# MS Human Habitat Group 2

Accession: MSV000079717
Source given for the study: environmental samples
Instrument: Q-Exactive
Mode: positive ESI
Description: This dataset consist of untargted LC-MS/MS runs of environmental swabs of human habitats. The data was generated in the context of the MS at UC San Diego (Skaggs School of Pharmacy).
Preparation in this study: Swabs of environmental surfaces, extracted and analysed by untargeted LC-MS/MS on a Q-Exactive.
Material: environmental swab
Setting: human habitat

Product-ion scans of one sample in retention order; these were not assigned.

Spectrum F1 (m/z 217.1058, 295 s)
217.109; 100
203.146; 15
199.098; 5
174.087; 4
173.081; 49
156.950; 3
155.070; 38
130.033; 6
129.071; 5
129.056; 14
120.128; 4
111.046; 27
101.061; 7
87.045; 5
83.050; 8
80.949; 17

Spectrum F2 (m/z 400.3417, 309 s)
400.341; 92
355.196; 8
311.300; 10
311.200; 2
311.166; 2
310.190; 2
309.186; 2
297.304; 10
296.294; 22
285.267; 17
284.258; 73
284.229; 5
235.290; 2
228.200; 3
178.933; 2
173.136; 16
172.133; 100
116.072; 4
89.061; 2
81.071; 2

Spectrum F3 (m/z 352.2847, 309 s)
311.198; 6
291.199; 5
290.223; 9
289.221; 68
289.187; 9
271.209; 8
230.140; 100
189.011; 4
187.149; 5
158.966; 6
148.088; 15
133.103; 6
127.077; 8
124.088; 10
123.118; 4
121.103; 4
111.082; 4
101.061; 5
95.087; 6
94.124; 4
81.071; 6
80.949; 25

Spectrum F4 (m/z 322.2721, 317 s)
322.272; 100
306.218; 12
305.211; 37
304.241; 4
289.220; 3
287.201; 17
277.219; 8
277.111; 2
259.208; 3
245.194; 10
217.162; 4
189.128; 3
187.150; 3
149.025; 3
133.103; 4
127.077; 8
123.118; 3
123.082; 3
121.103; 4
119.087; 3
109.103; 4
101.061; 3
98.985; 8
95.087; 9
93.071; 3
83.087; 3
83.050; 3
81.071; 5

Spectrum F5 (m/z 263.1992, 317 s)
247.208; 16
247.172; 19
245.229; 21
245.192; 53
227.180; 23
217.199; 16
177.167; 16
169.077; 15
149.025; 22
135.118; 20
128.955; 17
123.119; 69
121.102; 25
121.066; 15
119.086; 14
111.118; 15
109.103; 58
109.067; 18
107.087; 21
107.072; 81
97.103; 16
95.086; 100
93.071; 26
91.055; 18
89.061; 29
85.102; 23
83.087; 30
81.071; 32

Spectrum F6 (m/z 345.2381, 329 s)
345.238; 100
331.219; 1
301.220; 2
300.204; 2
299.196; 14
281.251; 1
265.256; 1
237.224; 1
233.095; 1
174.129; 1
168.150; 1
149.135; 1
137.134; 1
135.118; 1
123.118; 1
109.102; 2
105.035; 1
97.103; 1
95.087; 2
93.071; 1
91.055; 1
90.977; 8
89.061; 1
83.087; 1
81.071; 2

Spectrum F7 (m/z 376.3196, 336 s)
376.318; 100
337.112; 2
335.172; 2
331.264; 6
330.251; 3
322.934; 2
202.134; 6
201.129; 3
195.124; 4
177.115; 2
160.982; 2
151.097; 2
149.024; 4
133.088; 6
95.087; 3
89.060; 13
87.045; 2
85.102; 3
85.066; 3
81.071; 2

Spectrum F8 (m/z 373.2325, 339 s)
373.232; 22
329.238; 3
328.230; 28
327.227; 100
90.977; 63
81.070; 1

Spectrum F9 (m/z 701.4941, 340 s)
375.238; 2
374.235; 23
373.232; 97
351.250; 3
329.234; 2
328.230; 22
327.227; 100
133.086; 1
90.977; 51
89.060; 2

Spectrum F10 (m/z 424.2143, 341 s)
385.187; 3
377.269; 3
357.201; 3
356.196; 26
355.193; 93
354.186; 3
353.181; 5
339.188; 4
338.185; 27
337.182; 100
336.176; 10
335.166; 31
333.155; 8
268.107; 2
217.195; 3
203.024; 3
189.008; 5
173.100; 2
150.813; 3
149.025; 11
133.087; 5
127.113; 3
107.086; 3
97.102; 2
95.087; 4
89.061; 11
85.102; 5
81.071; 4

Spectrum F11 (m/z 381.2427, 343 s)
381.242; 100
365.307; 1
363.326; 1
339.237; 1
336.900; 1
327.193; 1
326.182; 7
325.179; 23
270.124; 1
269.117; 9
268.763; 1
214.256; 1
177.851; 1
161.135; 1
147.118; 1
137.097; 1
123.118; 2
121.102; 1
109.103; 3
97.103; 1
95.087; 3
93.071; 1
89.061; 1
85.102; 1
85.077; 1
83.087; 3
81.071; 3
79.055; 1

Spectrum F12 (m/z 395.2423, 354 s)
395.243; 100
381.210; 3
350.242; 6
349.234; 46
349.196; 6
339.202; 3
331.182; 4
303.234; 16
287.204; 3
229.842; 3
189.008; 4
133.087; 4
110.072; 3
109.102; 6
107.087; 3
97.102; 5
95.087; 10
89.061; 4
85.077; 3
85.066; 4
83.087; 3
81.071; 4

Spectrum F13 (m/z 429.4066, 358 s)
339.344; 37
338.341; 100
321.320; 17
303.307; 7
284.794; 4
282.283; 4
160.950; 8
141.894; 4
129.055; 4
121.102; 6
111.118; 7
109.102; 5
107.088; 5
97.102; 9
95.087; 7
87.045; 6
85.077; 7
83.087; 14
81.071; 5
77.949; 4

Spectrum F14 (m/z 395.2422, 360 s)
395.241; 100
350.242; 5
349.234; 42
320.880; 4
303.234; 12
269.193; 3
245.193; 3
218.784; 3
182.926; 3
109.103; 3
101.061; 4
97.102; 4
95.087; 6
89.061; 5
87.046; 3
85.077; 3
85.066; 3
81.071; 4

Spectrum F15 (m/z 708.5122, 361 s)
665.473; 4
664.456; 27
663.453; 45
609.404; 4
608.394; 33
607.391; 57
553.338; 3
552.331; 25
551.328; 50
497.282; 4
496.269; 36
495.265; 100
495.199; 4
441.214; 2
440.206; 20
439.203; 56
439.146; 2
411.356; 1
384.144; 8
383.140; 24
327.077; 10
175.135; 4
133.087; 2
117.091; 7
115.077; 4
99.082; 1
89.061; 6
87.045; 3

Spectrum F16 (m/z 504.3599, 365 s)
460.310; 5
459.311; 26
404.247; 10
403.238; 34
355.370; 4
348.186; 24
347.176; 100
292.120; 5
291.119; 62
235.052; 30
199.199; 4
133.087; 5
95.087; 5
89.061; 5
85.077; 9
76.088; 4

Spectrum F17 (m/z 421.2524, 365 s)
384.439; 4
377.225; 21
376.227; 8
375.264; 5
375.225; 30
365.253; 5
359.216; 28
358.212; 26
357.209; 100
355.200; 17
353.182; 4
341.201; 12
339.203; 21
337.183; 27
335.173; 20
189.008; 8
187.027; 5
177.008; 7
174.992; 16
173.012; 8
149.025; 18
145.017; 5
133.087; 7
116.973; 6
110.072; 5
109.102; 5
89.061; 9
85.102; 7

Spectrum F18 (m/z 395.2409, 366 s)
395.240; 100
350.242; 7
349.234; 31
349.196; 5
303.235; 10
216.817; 2
213.887; 2
110.073; 17
101.061; 4
95.086; 3
89.061; 2
85.077; 5
85.066; 3
81.071; 2

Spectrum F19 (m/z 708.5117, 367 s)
665.474; 4
664.457; 23
663.453; 44
609.408; 3
608.394; 28
607.390; 50
607.297; 2
553.345; 3
552.331; 24
551.328; 50
497.273; 6
496.268; 44
496.200; 2
495.265; 100
495.199; 4
440.206; 17
439.203; 53
439.146; 2
384.144; 7
383.140; 24
327.083; 10
175.135; 3
133.087; 2
117.093; 6
115.077; 4
99.081; 2
89.061; 3
87.045; 2

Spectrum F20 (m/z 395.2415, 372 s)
395.241; 100
350.242; 5
349.234; 34
303.234; 11
236.926; 2
123.126; 3
112.088; 3
110.072; 4
99.118; 2
97.103; 3
95.087; 3
87.045; 3
85.077; 3
85.066; 4
83.087; 3
76.050; 2

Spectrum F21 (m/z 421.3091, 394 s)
421.310; 100
366.250; 6
365.247; 18
310.191; 1
309.185; 5
89.061; 1

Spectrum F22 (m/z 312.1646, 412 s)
277.220; 7
271.169; 8
267.146; 9
239.149; 78
236.822; 5
201.886; 5
195.125; 6
177.113; 6
169.956; 5
151.098; 5
149.023; 35
133.088; 59
120.857; 5
110.073; 5
92.059; 7
91.056; 100
90.064; 4
89.061; 68
87.045; 7
85.077; 8
81.071; 8

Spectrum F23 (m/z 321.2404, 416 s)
305.248; 52
305.215; 100
305.182; 23
233.852; 17
154.006; 15
151.112; 18
121.018; 14
109.103; 18
108.107; 17
98.001; 22
95.087; 21
89.061; 20
83.087; 19
83.062; 15
81.071; 17
75.930; 15

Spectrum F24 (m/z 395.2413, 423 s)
395.241; 100
350.239; 12
349.234; 41
304.236; 2
303.234; 10
287.203; 4
206.120; 10
158.966; 8
112.088; 2
90.978; 10
85.077; 2
85.066; 3

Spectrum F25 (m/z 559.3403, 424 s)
447.352; 2
336.094; 4
335.089; 17
281.024; 7
280.030; 13
279.027; 100
278.985; 3
261.021; 3
224.964; 3
223.968; 5
222.964; 59
204.957; 6
188.980; 2
183.087; 3
151.113; 2
149.098; 3
128.925; 4
127.021; 4
95.051; 4

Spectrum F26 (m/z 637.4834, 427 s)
621.481; 7
620.476; 63
619.472; 100
592.490; 5
591.481; 6
581.422; 4
564.422; 7
563.419; 19
451.292; 5
433.281; 7
405.296; 4
395.228; 5
377.215; 6
351.236; 5
349.223; 14
295.170; 34
293.158; 7
287.167; 4
283.268; 4
242.019; 4
237.115; 6
234.195; 8
233.190; 60
219.105; 5
191.108; 7
177.130; 19
123.942; 4
90.008; 3

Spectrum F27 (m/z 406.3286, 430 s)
406.329; 100
361.333; 23
360.324; 84
97.102; 5
89.061; 8

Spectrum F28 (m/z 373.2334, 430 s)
373.239; 26
338.720; 3
328.229; 26
327.227; 100
327.193; 7
191.925; 3
90.977; 76
85.077; 5
78.039; 3

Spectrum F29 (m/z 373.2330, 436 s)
373.238; 21
328.229; 29
327.227; 100
327.169; 3
183.877; 3
148.142; 3
90.978; 63
85.077; 4
81.071; 3

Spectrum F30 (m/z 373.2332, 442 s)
373.235; 21
328.231; 24
327.227; 100
327.193; 5
300.905; 2
229.923; 3
133.088; 3
90.977; 63
85.077; 3

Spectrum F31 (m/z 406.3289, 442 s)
406.328; 100
361.329; 27
360.324; 80
355.904; 4
331.901; 4
221.869; 4
89.061; 7

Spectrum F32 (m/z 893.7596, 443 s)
893.753; 100
612.518; 6
611.511; 9
496.580; 4
446.476; 4
422.845; 4
310.284; 6
309.285; 29
265.256; 6
247.965; 4
247.244; 5
135.118; 8
133.088; 15
124.058; 4
117.092; 6
99.082; 4
97.102; 9
95.087; 21
94.115; 3
93.071; 5
89.060; 31
87.045; 12
85.102; 4
83.087; 8
81.071; 13

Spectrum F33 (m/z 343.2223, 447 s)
343.222; 100
327.204; 4
299.195; 21
219.138; 3
197.250; 3
163.075; 54
140.979; 3
133.087; 14
107.968; 12
105.034; 44
90.978; 16
89.061; 7
87.045; 3
85.077; 3
80.949; 5
78.889; 3

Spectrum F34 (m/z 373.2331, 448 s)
373.236; 28
328.230; 31
327.226; 100
327.192; 7
224.915; 2
189.171; 3
121.102; 3
95.087; 4
94.011; 2
90.977; 79
89.093; 2
89.061; 2
80.949; 3

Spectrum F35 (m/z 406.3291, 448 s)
406.329; 100
361.334; 26
360.324; 84
352.728; 4
250.183; 6
203.068; 6
126.009; 4
110.073; 3
89.061; 5
81.020; 4

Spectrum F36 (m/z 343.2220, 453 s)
343.222; 100
299.200; 16
299.169; 3
271.154; 3
207.256; 3
183.195; 3
164.081; 7
163.075; 56
133.087; 10
118.095; 3
106.038; 4
105.034; 52
90.978; 17
89.061; 12
85.077; 10

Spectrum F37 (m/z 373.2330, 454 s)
373.236; 21
328.231; 24
327.227; 100
327.193; 7
303.763; 3
91.890; 2
90.977; 65
86.032; 2
85.077; 3
80.949; 3

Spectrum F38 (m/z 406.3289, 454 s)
406.329; 100
361.333; 19
360.322; 84
89.061; 4
85.077; 4
79.927; 4

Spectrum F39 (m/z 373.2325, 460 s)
373.236; 21
328.236; 20
327.227; 100
327.193; 6
263.724; 2
167.021; 2
90.977; 63
89.061; 2
85.077; 3

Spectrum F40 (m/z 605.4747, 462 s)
605.475; 100
577.972; 5
402.115; 4
393.441; 5
327.260; 6
280.874; 5
162.977; 4
125.946; 4
109.103; 9
95.086; 4
90.978; 7
87.045; 7
85.102; 5

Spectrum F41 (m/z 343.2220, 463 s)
343.222; 100
330.100; 4
327.208; 4
299.201; 16
265.295; 4
164.081; 6
163.075; 50
133.087; 8
107.968; 6
106.038; 4
105.035; 36
90.977; 26
89.061; 15
85.077; 4
82.946; 9
80.949; 40

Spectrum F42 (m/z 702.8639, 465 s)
430.913; 6
363.928; 1
362.926; 19
294.938; 6
228.956; 1
227.955; 4
226.951; 100
159.968; 2
158.964; 52
90.977; 43

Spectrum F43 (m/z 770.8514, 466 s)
430.913; 13
363.928; 1
362.926; 22
294.939; 7
228.955; 1
227.955; 4
226.951; 100
216.923; 1
159.968; 1
158.964; 44
90.977; 33
89.060; 1

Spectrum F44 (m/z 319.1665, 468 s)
319.166; 100
280.074; 1
278.142; 1
274.855; 4
256.846; 1
252.876; 6
238.113; 1
237.115; 1
234.861; 1
213.116; 2
184.889; 44
182.897; 2
149.073; 2
90.977; 3
82.946; 1
80.949; 2

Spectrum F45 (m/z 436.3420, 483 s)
266.913; 4
248.904; 13
167.036; 19
167.024; 4
150.028; 8
149.025; 100
138.816; 4
100.996; 3
84.961; 4
83.969; 3

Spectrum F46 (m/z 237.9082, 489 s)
237.909; 88
234.965; 8
231.936; 7
227.884; 6
218.932; 10
214.925; 6
213.943; 8
213.926; 60
213.905; 12
203.940; 17
203.923; 7
201.923; 10
200.921; 30
183.915; 23
175.098; 8
163.078; 48
155.976; 10
133.087; 36
123.082; 7
109.102; 8
105.034; 49
99.046; 6
95.087; 8
95.051; 9
90.978; 31
89.060; 100
87.045; 28
84.960; 50

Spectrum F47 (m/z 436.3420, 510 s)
228.868; 4
168.039; 3
167.036; 25
150.029; 17
149.023; 100

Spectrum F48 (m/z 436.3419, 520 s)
341.223; 3
275.279; 4
167.034; 21
150.028; 11
149.025; 100
107.037; 3
77.881; 3
